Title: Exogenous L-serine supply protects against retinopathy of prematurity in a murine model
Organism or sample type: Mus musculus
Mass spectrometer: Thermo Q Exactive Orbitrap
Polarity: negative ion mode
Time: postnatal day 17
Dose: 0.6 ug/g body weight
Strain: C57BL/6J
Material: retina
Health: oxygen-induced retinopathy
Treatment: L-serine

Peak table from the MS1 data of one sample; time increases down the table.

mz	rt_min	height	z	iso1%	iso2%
88.4908	11.35	5.1e4	-	-	-
80.9554	11.35	4.9e4	-	-	-
752.0778	11.35	4.7e4	-	-	-
353.9623	11.35	4.6e4	-	-	-
906.1357	11.35	4.4e4	-	-	-
279.6735	11.35	3.9e4	-	-	-
226.5343	11.35	3.9e4	-	-	-
78.3553	11.35	3.9e4	-	-	-
82.1574	11.35	3.8e4	-	-	-
92.6896	11.35	3.4e4	-	-	-
69.8925	11.35	3.3e4	-	-	-
168.0263	11.35	3.2e4	-	-	-
67.7912	11.35	3.1e4	-	-	-
936.6003	11.35	3.0e4	-	-	-
102.0732	11.35	2.5e4	-	-	-
78.0235	11.35	1.9e4	-	-	-
81.5468	11.35	1.9e4	-	-	-
84.0303	11.35	1.8e4	-	-	-
249.0914	11.37	6.5e4	-	-	-
286.9767	11.37	6.0e4	-	-	-
124.3899	11.37	5.0e4	-	-	-
83.8191	11.37	4.0e4	-	-	-
84.6687	11.37	3.9e4	-	-	-
121.9920	11.37	3.8e4	-	-	-
279.6708	11.37	3.7e4	-	-	-
67.0305	11.37	2.7e4	-	-	-
323.4523	11.37	2.5e4	-	-	-
151.0611	11.39	7.1e4	-	-	-
69.9180	11.39	6.3e4	-	-	-
100.6816	11.39	5.8e4	-	-	-
376.0311	11.39	5.6e4	-	-	-
115.5785	11.39	5.5e4	-	-	-
187.2186	11.39	4.9e4	-	-	-
67.6379	11.39	3.5e4	-	-	-
103.0022	11.39	3.2e4	-	-	-
78.4166	11.39	3.2e4	-	-	-
90.5219	11.39	2.9e4	-	-	-
322.0433	11.39	2.7e4	-	-	-
87.7473	11.39	2.7e4	-	-	-
86.4078	11.39	2.2e4	-	-	-
69.3510	11.39	2.1e4	-	-	-
271.0593	11.41	8.0e4	-	-	-
78.3858	11.41	7.8e4	-	-	-
84.7174	11.41	7.8e4	-	-	-
134.0437	11.41	6.8e4	-	-	-
69.9179	11.41	5.7e4	-	-	-
793.0685	11.41	5.6e4	-	-	-
462.3145	11.41	4.7e4	-	-	-
521.0314	11.41	4.3e4	-	-	-
78.3546	11.41	4.2e4	-	-	-
86.8510	11.41	3.4e4	-	-	-
87.2974	11.41	3.0e4	-	-	-
79.9693	11.44	5.2e4	-	-	-
134.0450	11.44	4.8e4	-	-	-
221.9433	11.44	3.6e4	-	-	-
69.9187	11.44	3.5e4	-	-	-
78.3871	11.44	2.9e4	-	-	-
86.1880	11.44	2.8e4	-	-	-
91.7168	11.44	2.7e4	-	-	-
85.0988	11.44	2.6e4	-	-	-
88.4292	11.44	2.5e4	-	-	-
82.9817	11.44	2.5e4	-	-	-
87.5223	11.44	2.2e4	-	-	-
168.9892	11.46	8.7e4	-	-	-
126.0276	11.46	7.4e4	-	-	-
88.4898	11.46	6.2e4	-	-	-
353.9582	11.46	5.8e4	-	-	-
128.0059	11.46	5.7e4	-	-	-
78.3851	11.46	5.7e4	-	-	-
906.1228	11.46	4.3e4	-	-	-
69.8920	11.46	3.8e4	-	-	-
69.9440	11.46	3.5e4	-	-	-
86.1876	11.46	3.0e4	-	-	-
84.0306	11.46	2.9e4	-	-	-
120.0551	11.46	2.5e4	-	-	-
753.0708	11.46	2.5e4	-	-	-
94.4312	11.46	2.4e4	-	-	-
294.0042	11.48	7.8e4	-	-	-
84.7159	11.48	7.6e4	-	-	-
69.9181	11.48	5.5e4	-	-	-
575.0074	11.48	4.2e4	-	-	-
629.2540	11.48	4.1e4	-	-	-
827.9923	11.48	3.8e4	-	-	-
89.8162	11.48	3.6e4	-	-	-
83.3987	11.48	3.4e4	-	-	-
88.8877	11.48	3.1e4	-	-	-
203.8674	11.48	3.1e4	-	-	-
115.5235	11.48	3.0e4	-	-	-
67.1816	11.48	2.9e4	-	-	-
84.5489	11.48	2.8e4	-	-	-
82.7745	11.48	2.8e4	-	-	-
94.6835	11.48	2.6e4	-	-	-
76.5299	11.48	2.4e4	-	-	-
124.0563	11.50	7.1e4	-	-	-
136.0421	11.50	5.7e4	-	-	-
124.0812	11.50	5.6e4	-	-	-
585.0709	11.50	5.1e4	-	-	-
157.3168	11.50	4.4e4	-	-	-
123.6234	11.50	4.4e4	-	-	-
100.6824	11.50	4.2e4	-	-	-
